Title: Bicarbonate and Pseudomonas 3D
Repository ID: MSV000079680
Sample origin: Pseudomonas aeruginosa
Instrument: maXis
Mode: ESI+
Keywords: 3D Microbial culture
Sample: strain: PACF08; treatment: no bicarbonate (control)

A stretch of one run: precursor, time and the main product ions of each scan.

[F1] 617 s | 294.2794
62.0525 (70)  81.0738 (106)  94.0681 (76)  97.0610 (81)  98.0622 (98)  110.0592 (82)  111.0679 (98)  118.0499 (88)  119.0607 (93)  124.0797 (81)  124.1085 (81)  127.0848 (81)  134.0970 (92)  149.1347 (85)  152.1062 (81)  154.1207 (63)  155.0575 (69)  155.1045 (84)  173.0808 (82)  186.0785 (93)  195.1291 (81)  206.1318 (73)  208.0571 (73)  213.1168 (76)  236.0907 (60)  239.1181 (106)  247.1147 (73)  249.1786 (65)  250.7151 (73)  252.0641 (85)  254.1455 (76)  255.1411 (59)  271.8833 (62)  275.2701 (69)  278.1569 (63)  294.2799 (999)

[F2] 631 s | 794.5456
121.9676 (151)  125.0805 (105)  129.0805 (126)  130.0988 (98)  130.1602 (159)  132.1013 (329)  133.0838 (126)  133.1090 (113)  146.9770 (138)  147.0978 (124)  172.1121 (121)  183.2100 (117)  184.0745 (253)  184.1152 (134)  185.0740 (300)  253.1512 (107)  260.1701 (105)  283.2729 (105)  335.1646 (107)  439.2097 (96)  469.5063 (142)  496.2688 (128)  551.3268 (350)  552.3361 (220)  597.1862 (115)  606.5572 (107)  607.3908 (999)  608.3940 (224)  609.4067 (119)  611.4110 (109)  625.4155 (107)  653.5419 (109)  658.3862 (101)  663.4526 (482)  664.4507 (216)  791.6525 (124)

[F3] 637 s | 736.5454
87.1013 (109)  113.0987 (71)  137.1320 (83)  164.0118 (215)  182.0254 (71)  184.0750 (999)  184.1153 (109)  185.0764 (221)  207.1753 (95)  212.2040 (85)  216.1050 (71)  221.2315 (76)  244.1646 (100)  251.2445 (99)  261.1169 (88)  274.1799 (77)  317.1693 (79)  356.2973 (73)  447.3250 (86)  495.2670 (126)  546.4177 (89)  551.3263 (152)  575.5058 (191)  576.5069 (138)  591.4824 (88)  591.5259 (161)  592.5875 (86)  607.3842 (121)  608.3984 (76)  636.5309 (91)  664.4411 (118)  675.4193 (82)  695.4586 (114)  733.6379 (79)  734.4974 (80)  734.5638 (140)

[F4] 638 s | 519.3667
88.0706 (119)  101.0704 (125)  110.8940 (135)  121.0670 (143)  125.1317 (121)  128.1067 (113)  137.0971 (111)  149.0257 (117)  179.1092 (111)  188.8960 (121)  231.2052 (125)  245.1908 (115)  256.3018 (157)  260.1382 (109)  268.2960 (123)  270.2824 (373)  270.3151 (356)  271.2732 (121)  271.3211 (115)  273.2426 (129)  284.7538 (163)  288.8812 (127)  321.0221 (107)  335.2850 (109)  340.3636 (109)  383.0707 (111)  407.2404 (371)  423.3745 (129)  441.7884 (107)  445.4100 (173)  471.4190 (143)  478.3390 (109)  516.5409 (131)  517.4236 (391)  517.5471 (131)  519.3658 (999)

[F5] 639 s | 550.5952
83.0874 (79)  93.0684 (85)  100.1143 (84)  101.0688 (76)  113.0585 (79)  159.0436 (85)  205.1145 (75)  250.2593 (78)  254.2879 (85)  257.9913 (72)  264.2699 (93)  267.2692 (79)  267.3209 (100)  270.2928 (100)  282.2769 (192)  282.3172 (226)  283.2965 (97)  284.2903 (79)  285.3060 (95)  293.1745 (78)  296.2869 (73)  296.3341 (79)  298.3194 (98)  310.2964 (95)  356.3949 (78)  362.0841 (81)  368.3905 (75)  370.4040 (106)  439.3100 (75)  448.3600 (93)  498.2544 (91)  505.3123 (81)  506.5642 (93)  536.5880 (76)  548.5599 (79)  550.5916 (999)

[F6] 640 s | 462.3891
81.0665 (359)  83.0854 (563)  95.0849 (908)  107.0856 (802)  110.9900 (352)  111.0801 (485)  111.1178 (506)  120.0909 (366)  121.0754 (485)  124.0862 (732)  125.0758 (478)  135.1185 (408)  151.1098 (380)  151.1636 (324)  159.1209 (457)  161.1257 (373)  165.1730 (471)  172.1143 (415)  187.1374 (317)  189.1223 (338)  264.2027 (331)  269.2706 (457)  285.9451 (331)  299.1261 (345)  305.2563 (485)  307.2636 (549)  368.2903 (436)  396.3568 (387)  419.3052 (366)  420.3398 (626)  423.3283 (352)  447.4291 (387)  459.3951 (401)  459.4487 (436)  460.4549 (380)  462.3868 (999)

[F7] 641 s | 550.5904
106.0678 (81)  125.1338 (66)  134.1039 (60)  137.0946 (55)  143.0846 (67)  149.1396 (65)  155.0625 (69)  211.0788 (62)  219.1318 (60)  247.2460 (60)  250.2527 (60)  267.2696 (97)  268.2981 (82)  271.2821 (57)  282.3150 (130)  283.3195 (88)  284.2923 (58)  298.3070 (56)  298.3534 (58)  307.1163 (75)  310.3073 (78)  311.3299 (58)  312.3373 (58)  314.0294 (72)  315.2248 (62)  341.3614 (65)  403.4012 (67)  405.2639 (55)  440.8608 (66)  448.3847 (57)  489.4232 (58)  495.5950 (58)  506.5770 (58)  535.5657 (70)  548.6187 (62)  550.5948 (999)

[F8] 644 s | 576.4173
86.1187 (157)  124.0852 (297)  125.0892 (171)  135.1139 (142)  154.1034 (130)  163.0975 (142)  164.0865 (133)  251.0424 (135)  254.2856 (287)  256.3140 (142)  268.3028 (145)  279.1622 (161)  285.2398 (130)  291.2336 (128)  297.1697 (171)  307.1075 (316)  326.3395 (126)  362.2612 (133)  363.1727 (999)  364.1745 (370)  365.1804 (306)  400.2926 (183)  419.2358 (541)  420.2368 (223)  475.2993 (218)  476.3026 (244)  484.4747 (173)  492.5388 (197)  519.7072 (130)  521.3472 (169)  536.5788 (349)  537.5726 (145)  572.4961 (138)  573.5192 (225)  574.4619 (145)  574.5073 (166)

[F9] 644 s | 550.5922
66.9563 (98)  110.0726 (109)  112.0902 (92)  123.1249 (97)  135.1191 (115)  164.9279 (97)  171.0286 (92)  199.2129 (100)  208.9555 (94)  209.0762 (91)  251.0509 (155)  254.2513 (134)  254.2864 (213)  267.2651 (146)  270.3135 (153)  282.3196 (135)  284.2972 (173)  284.3374 (98)  300.3138 (91)  307.1122 (200)  308.1171 (92)  310.3098 (100)  350.3964 (109)  363.1726 (307)  364.1706 (377)  419.2361 (250)  419.3828 (92)  441.2182 (158)  446.4417 (91)  482.5261 (91)  497.2775 (713)  498.2792 (299)  499.1989 (91)  521.5805 (147)  548.5609 (150)  550.5944 (999)

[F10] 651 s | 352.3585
86.0986 (129)  95.0852 (109)  100.0725 (121)  107.0961 (85)  111.0678 (154)  130.1170 (83)  135.9056 (142)  142.1233 (87)  144.0900 (87)  158.1848 (107)  161.0681 (117)  161.0857 (125)  170.0995 (115)  184.0722 (97)  203.0840 (115)  205.1686 (103)  213.1171 (127)  218.7842 (107)  224.2070 (109)  230.1605 (129)  232.1068 (83)  234.2316 (91)  237.1369 (129)  256.2635 (119)  262.0139 (91)  266.2786 (121)  280.0902 (91)  284.2910 (109)  295.1280 (103)  296.1534 (131)  307.1006 (113)  310.2438 (121)  326.2755 (123)  350.1762 (97)  350.3423 (119)  352.3598 (999)

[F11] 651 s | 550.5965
97.1020 (77)  101.0713 (143)  102.0650 (77)  113.0754 (77)  125.1295 (80)  135.1211 (110)  142.0712 (77)  152.0745 (81)  163.1663 (101)  177.1611 (77)  186.8823 (107)  194.1171 (83)  200.1625 (80)  226.2524 (90)  234.2285 (76)  252.2665 (84)  254.2819 (97)  255.2844 (129)  264.2685 (84)  267.2685 (83)  271.1043 (80)  282.3170 (117)  310.3149 (117)  312.7840 (93)  433.3217 (90)  508.5705 (81)  511.3837 (96)  520.6558 (91)  529.4560 (94)  534.5637 (144)  535.5710 (87)  543.0956 (109)  546.5989 (80)  548.4734 (83)  548.6068 (131)  550.5946 (999)

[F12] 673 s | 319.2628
92.0606 (447)  97.0541 (878)  107.0593 (515)  109.0638 (401)  109.0783 (515)  110.0591 (999)  111.0710 (379)  137.0903 (356)  140.1093 (363)  149.0963 (409)  150.1102 (545)  151.9498 (401)  163.0981 (394)  164.9030 (379)  172.0759 (325)  180.0892 (340)  187.0756 (484)  191.1488 (484)  210.1994 (507)  212.1117 (379)  214.1170 (325)  216.1814 (590)  224.1152 (394)  237.1139 (855)  239.1158 (356)  240.1313 (424)  261.1977 (515)  270.2708 (348)  273.1445 (477)  276.1688 (371)  277.2137 (462)  279.1566 (401)  292.1343 (431)  299.1995 (484)  302.2469 (538)  317.2725 (340)

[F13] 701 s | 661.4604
139.0820 (96)  161.0849 (195)  177.1126 (89)  179.0694 (108)  181.1914 (87)  184.0767 (96)  189.0590 (178)  208.0621 (92)  209.0805 (96)  209.1158 (157)  213.1132 (94)  225.0756 (237)  226.0775 (89)  237.1143 (91)  261.2249 (103)  265.1593 (103)  289.1194 (96)  335.2575 (103)  375.2460 (92)  377.1915 (92)  377.3399 (106)  446.9992 (89)  473.3802 (122)  486.0059 (96)  489.3081 (194)  491.2776 (141)  549.3345 (194)  549.3790 (101)  550.3421 (117)  587.3726 (92)  601.4426 (155)  613.5479 (124)  657.4910 (112)  658.4903 (91)  659.5233 (99)  661.4650 (999)

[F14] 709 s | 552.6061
113.0989 (119)  123.1143 (124)  183.1217 (136)  226.2543 (117)  227.2538 (109)  246.0916 (136)  254.2874 (196)  264.2652 (175)  266.2828 (111)  270.3164 (177)  271.2260 (109)  275.1061 (111)  282.3150 (266)  283.3230 (130)  286.3163 (163)  288.2017 (138)  311.2845 (111)  352.4012 (124)  369.2692 (113)  369.3609 (117)  375.3564 (111)  434.4412 (130)  436.3409 (117)  464.5233 (354)  465.6774 (111)  469.4126 (117)  489.4642 (126)  493.5584 (132)  494.5278 (119)  495.5832 (150)  513.4047 (148)  534.5583 (189)  550.3942 (163)  550.5288 (157)  550.6265 (999)  552.6090 (212)

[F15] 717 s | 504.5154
88.0807 (128)  93.0684 (117)  98.0702 (110)  101.0694 (112)  111.1265 (147)  117.0716 (86)  124.1043 (100)  125.0762 (119)  138.1255 (107)  154.8425 (93)  161.0934 (121)  165.1250 (102)  174.1393 (91)  183.1941 (88)  186.0057 (112)  208.1321 (96)  215.1307 (88)  217.1907 (91)  231.1358 (110)  235.2124 (88)  241.2784 (98)  256.2656 (415)  256.3042 (91)  284.2963 (279)  309.2085 (126)  396.4253 (91)  405.4367 (96)  412.3223 (107)  443.4825 (105)  446.1993 (103)  464.4037 (107)  476.5454 (95)  488.5186 (88)  501.4167 (93)  502.5013 (93)  504.5146 (999)

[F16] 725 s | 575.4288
101.0713 (76)  109.1044 (163)  121.0625 (73)  124.0864 (79)  127.1454 (75)  131.0688 (87)  131.0847 (88)  177.1319 (87)  179.1882 (78)  195.1737 (95)  199.0614 (101)  201.0690 (101)  240.2694 (78)  255.1508 (75)  256.0025 (76)  268.7103 (87)  289.2494 (147)  325.0751 (87)  327.0801 (72)  330.0311 (72)  351.1781 (73)  352.1927 (104)  352.3270 (90)  409.1752 (72)  441.4413 (72)  463.3019 (254)  464.3014 (148)  481.4348 (78)  487.4771 (109)  527.4906 (78)  543.8461 (78)  557.5231 (79)  572.5201 (76)  573.3104 (76)  573.4841 (151)  575.4260 (999)

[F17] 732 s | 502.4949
97.0956 (341)  118.0818 (398)  133.0854 (348)  166.0961 (329)  229.1982 (303)  240.2752 (367)  245.1707 (253)  258.1591 (253)  264.2569 (272)  274.2739 (348)  291.2292 (303)  294.2494 (354)  299.1630 (291)  301.2848 (253)  316.3044 (278)  322.1397 (398)  331.2043 (373)  341.3085 (322)  374.1953 (253)  384.2834 (234)  398.2972 (436)  424.2806 (272)  447.3983 (373)  448.4291 (310)  454.2528 (240)  454.3291 (291)  469.3705 (278)  485.3924 (316)  488.0676 (253)  499.2106 (310)  499.3260 (316)  499.4549 (550)  500.3038 (278)  500.3527 (266)  500.5120 (658)  502.4878 (999)

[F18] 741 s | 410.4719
116.0500 (77)  119.0848 (80)  123.0943 (79)  132.1088 (84)  158.1565 (98)  163.1055 (86)  163.1817 (76)  166.0868 (72)  172.1123 (68)  179.1831 (65)  181.9934 (91)  184.0723 (70)  184.0966 (79)  184.2024 (83)  186.2281 (61)  189.1229 (95)  207.1238 (66)  214.2535 (81)  217.1965 (101)  219.1815 (59)  237.1095 (62)  253.2274 (80)  257.2703 (62)  259.1997 (59)  268.1830 (58)  275.1487 (55)  284.2979 (92)  287.1372 (75)  344.1959 (55)  363.3299 (57)  367.2355 (86)  368.1809 (90)  373.3367 (57)  375.2597 (70)  385.2918 (65)  410.4743 (999)

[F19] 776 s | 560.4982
124.0842 (102)  140.0304 (100)  143.0885 (87)  155.1432 (76)  166.0881 (93)  179.1046 (74)  182.0966 (107)  192.0634 (100)  228.0856 (76)  230.1980 (122)  234.0748 (98)  237.0801 (120)  263.1395 (100)  264.1982 (96)  289.1056 (85)  296.3224 (69)  307.1785 (87)  335.2570 (98)  343.1798 (74)  348.3213 (89)  355.2636 (124)  360.2908 (93)  377.3043 (125)  394.2602 (133)  407.1926 (91)  407.3571 (71)  426.3379 (76)  472.4583 (74)  499.4007 (69)  521.5187 (89)  535.2400 (96)  557.4744 (71)  557.5102 (151)  558.3741 (76)  558.5527 (127)  560.5005 (999)
